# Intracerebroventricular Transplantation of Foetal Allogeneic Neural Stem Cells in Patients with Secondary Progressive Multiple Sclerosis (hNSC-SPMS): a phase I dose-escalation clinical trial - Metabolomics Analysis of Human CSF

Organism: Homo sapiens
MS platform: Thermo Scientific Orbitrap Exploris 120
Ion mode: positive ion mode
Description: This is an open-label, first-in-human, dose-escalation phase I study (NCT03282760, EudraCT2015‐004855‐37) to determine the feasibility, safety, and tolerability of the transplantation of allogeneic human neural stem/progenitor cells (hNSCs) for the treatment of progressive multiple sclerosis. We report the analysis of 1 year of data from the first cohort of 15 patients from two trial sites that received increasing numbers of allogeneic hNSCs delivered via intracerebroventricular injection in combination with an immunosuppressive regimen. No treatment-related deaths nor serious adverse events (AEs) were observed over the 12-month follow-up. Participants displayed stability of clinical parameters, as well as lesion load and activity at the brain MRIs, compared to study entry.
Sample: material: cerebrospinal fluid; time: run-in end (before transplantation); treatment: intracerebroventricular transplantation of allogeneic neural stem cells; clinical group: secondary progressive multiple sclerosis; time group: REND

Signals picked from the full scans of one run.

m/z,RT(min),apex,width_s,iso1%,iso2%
891.6470,1.82,4.9e5,1,-,-
836.0433,1.82,4.3e5,1,-,-
835.7940,1.82,3.0e5,2,-,-
742.0965,1.82,1.2e5,1,-,-
114.0916,1.83,6.4e5,1,-,-
829.6976,1.83,6.2e5,2,-,-
947.9381,1.83,4.5e5,1,-,-
830.0729,1.83,4.4e5,2,-,-
948.3678,1.83,4.2e5,1,-,-
459.2568,1.83,2.8e5,1,-,-
948.5107,1.83,2.7e5,2,-,-
664.0597,1.83,1.7e5,1,-,-
805.1858,1.83,1.7e5,2,-,-
98.0161,1.83,1.2e5,8,-,-
829.9479,1.84,6.5e5,1,-,-
663.9592,1.84,4.7e5,1,-,-
190.9793,1.84,3.4e5,58,-,-
89.0084,1.84,2.7e5,15,-,-
805.0604,1.84,2.7e5,2,-,-
829.4470,1.84,2.6e5,2,-,-
664.1594,1.84,2.3e5,2,-,-
253.1411,1.84,2.1e5,1,-,-
318.8866,1.84,1.3e5,6,-,-
169.0859,1.84,1.2e5,5,-,-
737.5093,1.84,6.3e5,2,94,-
211.1304,1.84,3.6e5,1,-,-
171.1380,1.84,2.6e5,2,-,-
94.0452,1.84,2.6e5,12,-,-
830.1995,1.84,2.2e5,1,-,-
98.0138,1.84,3.8e5,44,-,-
112.5196,1.84,9.1e4,6,-,-
363.2379,1.85,3.8e5,1,-,-
107.0199,1.85,2.0e5,7,-,-
90.0054,1.85,1.9e5,13,-,-
68.9935,1.85,6.3e5,7,-,-
361.2222,1.85,3.6e5,83,-,-
269.2112,1.85,3.5e5,84,-,-
102.0341,1.85,3.0e5,10,-,-
192.9762,1.85,2.0e5,53,-,-
114.9643,1.85,1.8e5,9,-,-
143.0340,1.85,1.1e5,8,-,-
213.1418,1.86,6.1e5,2,-,-
99.0108,1.86,3.2e5,15,-,-
209.1285,1.86,3.0e5,2,-,-
766.6458,1.86,1.8e5,4,-,-
345.2272,1.86,1.8e5,1,-,-
136.0619,1.86,1.2e5,7,-,-
167.9985,1.86,1.0e5,13,-,-
126.9721,1.86,1.0e5,9,-,-
157.0859,1.86,9.8e4,5,-,-
766.9802,1.87,5.3e5,2,-,-
966.5526,1.87,4.0e5,1,-,-
959.3842,1.87,3.1e5,1,-,-
959.3279,1.87,3.1e5,2,-,-
385.2197,1.87,2.9e5,2,-,-
769.5352,1.87,2.5e5,3,-,-
862.6004,1.87,2.4e5,2,-,-
108.0152,1.87,2.0e5,14,-,-
862.3501,1.87,2.0e5,3,109,-
915.8933,1.87,1.2e5,2,-,-
865.6008,1.87,1.1e5,3,-,-
966.4983,1.87,4.5e5,1,-,-
90.0071,1.87,4.1e5,14,-,-
111.5193,1.87,2.7e5,11,-,-
766.7572,1.87,2.5e5,3,77,-
859.6008,1.87,2.4e5,4,-,-
156.9906,1.87,2.3e5,11,-,-
115.9643,1.87,2.3e5,14,-,-
862.7264,1.87,2.2e5,5,-,-
257.1681,1.87,1.9e5,2,-,-
305.8994,1.87,1.3e5,4,-,-
155.1067,1.87,1.1e5,4,-,-
744.9687,1.87,1.0e5,2,-,-
456.1683,1.87,9.3e4,6,-,-
131.9299,1.87,9.2e4,4,-,-
99.0125,1.88,7.2e5,58,-,-
111.9685,1.88,4.0e5,9,-,-
155.9935,1.88,3.8e5,10,-,-
287.8889,1.88,3.5e5,6,-,-
321.1310,1.88,3.1e5,1,-,-
862.4755,1.88,2.6e5,4,105,-
966.4417,1.88,2.0e5,2,-,-
865.4751,1.88,1.9e5,3,-,-
859.3504,1.88,1.8e5,3,62,-
959.5483,1.88,1.7e5,3,-,-
859.2234,1.88,1.6e5,2,121,-
769.4234,1.88,1.4e5,4,-,-
267.1955,1.88,1.3e5,15,-,-
763.8677,1.88,1.1e5,3,-,-
862.2249,1.88,1.1e5,1,-,-
183.0215,1.88,1.1e5,7,-,-
115.0751,1.88,9.1e4,5,-,-
153.0910,1.88,8.6e4,6,-,-
149.1172,1.88,6.3e5,2,-,-
764.0893,1.88,2.4e5,4,-,-
764.3132,1.88,2.1e5,2,-,-
838.0893,1.88,1.5e5,2,-,-
957.0997,1.88,1.1e5,2,-,-
594.1588,1.88,8.8e4,14,-,-
441.2460,1.89,4.2e5,1,-,-
959.4406,1.89,2.9e5,2,-,-
766.8689,1.89,2.5e5,3,81,-
239.0889,1.89,2.3e5,1,-,-
170.0964,1.89,2.3e5,18,-,-
194.1151,1.89,2.0e5,1,-,-
119.0294,1.89,1.8e5,6,-,-
197.1284,1.89,1.8e5,2,-,-
690.1813,1.89,1.7e5,2,-,-
865.3498,1.89,1.6e5,1,-,-
485.1128,1.89,1.5e5,8,-,-
273.0969,1.89,1.4e5,82,-,-
188.0004,1.89,1.4e5,7,-,-
690.2824,1.89,1.4e5,2,-,-
117.9597,1.89,1.3e5,9,-,-
141.0911,1.89,1.2e5,3,-,-
84.0809,1.89,9.9e4,12,-,-
389.1119,1.89,8.7e4,11,-,-
707.1696,1.89,6.6e4,4,-,-
859.4760,1.89,2.6e5,1,-,-
966.3313,1.89,2.2e5,2,-,-
281.1723,1.89,1.5e5,2,-,-
767.3141,1.89,1.2e5,5,-,-
129.9790,1.89,9.5e4,6,-,-
235.2057,1.89,6.5e4,2,-,-
328.9155,1.89,2.2e5,8,-,-
405.2385,1.89,2.1e5,84,-,-
763.9784,1.89,2.0e5,4,-,-
690.3827,1.89,1.9e5,3,-,-
952.3823,1.89,1.5e5,2,-,-
178.9907,1.89,6.9e4,2,-,-
217.1798,1.89,6.8e4,2,-,-
90.5070,1.90,3.8e5,8,-,-
102.5093,1.90,2.5e5,6,-,-
103.5078,1.90,1.6e5,5,-,-
966.6669,1.90,1.4e5,2,-,-
556.1735,1.90,9.1e4,5,-,-
104.5072,1.90,6.6e4,2,-,-
109.5218,1.90,5.4e5,11,-,-
213.1597,1.90,4.4e5,1,-,-
140.0683,1.90,4.0e5,9,-,-
273.1672,1.90,3.6e5,1,-,-
559.1317,1.90,2.4e5,7,45,-
256.2635,1.90,2.1e5,82,-,-
93.5039,1.90,1.9e5,2,-,-
119.5231,1.90,1.8e5,9,-,-
137.9875,1.90,1.1e5,6,-,-
76.0393,1.90,7.9e4,5,-,-
68.9935,1.91,6.3e5,1,-,-
633.1507,1.91,2.2e5,12,-,-
593.1581,1.91,1.8e5,82,-,-
267.0427,1.91,1.6e5,2,-,-
112.5192,1.91,1.5e5,4,-,-
520.1394,1.91,1.4e5,11,-,-
171.1015,1.91,1.4e5,3,-,-
169.0859,1.91,1.2e5,9,-,-
521.1365,1.91,1.2e5,4,-,-
249.5929,1.91,1.2e5,3,-,-
201.1122,1.91,8.2e4,2,-,-
187.0965,1.91,7.5e4,2,-,-
110.5188,1.91,6.2e5,11,-,-
152.9949,1.91,4.6e5,11,-,-
172.0055,1.91,2.2e5,9,-,-
137.1326,1.91,2.0e5,2,-,-
158.9861,1.91,1.1e5,9,-,-
141.9834,1.91,1.1e5,8,-,-
196.0168,1.91,1.1e5,9,-,-
635.1487,1.91,9.7e4,8,-,-
283.1903,1.91,9.3e4,4,-,-
200.9723,1.91,8.0e4,5,-,-
383.2041,1.91,7.9e4,3,-,-
153.9933,1.91,7.2e4,6,-,-
152.0473,1.92,1.0e5,9,-,-
157.9884,1.92,9.5e4,5,-,-
80.0495,1.92,8.3e4,3,-,-
241.1799,1.92,8.3e4,1,-,-
151.0753,1.92,7.4e4,4,-,-
554.1762,1.92,3.2e5,16,45,-
519.1391,1.92,3.1e5,19,-,-
269.1383,1.92,1.5e5,38,-,-
117.5302,1.92,1.3e5,12,-,-
259.1541,1.92,8.6e4,10,-,-
537.1498,1.92,8.2e4,4,-,-
197.0006,1.92,7.6e4,4,-,-
100.1124,1.92,6.8e4,2,-,-
209.1537,1.92,6.2e4,2,-,-
628.1952,1.93,4.5e5,12,-,-
111.5220,1.93,3.3e5,13,-,-
265.9598,1.93,3.1e5,1,-,-
113.0169,1.93,2.3e5,6,-,-
112.5198,1.93,1.8e5,2,-,-
702.2142,1.93,1.2e5,13,57,-
207.0175,1.93,1.2e5,6,-,-
128.1071,1.93,6.9e4,4,-,-
95.5019,1.93,6.0e4,2,-,-
153.0546,1.93,4.1e5,2,-,-
131.5336,1.93,3.3e5,4,-,-
527.7712,1.93,2.9e5,1,-,-
267.1566,1.93,2.3e5,2,-,-
769.6456,1.93,1.4e5,3,-,-
225.0430,1.93,1.2e5,2,-,-
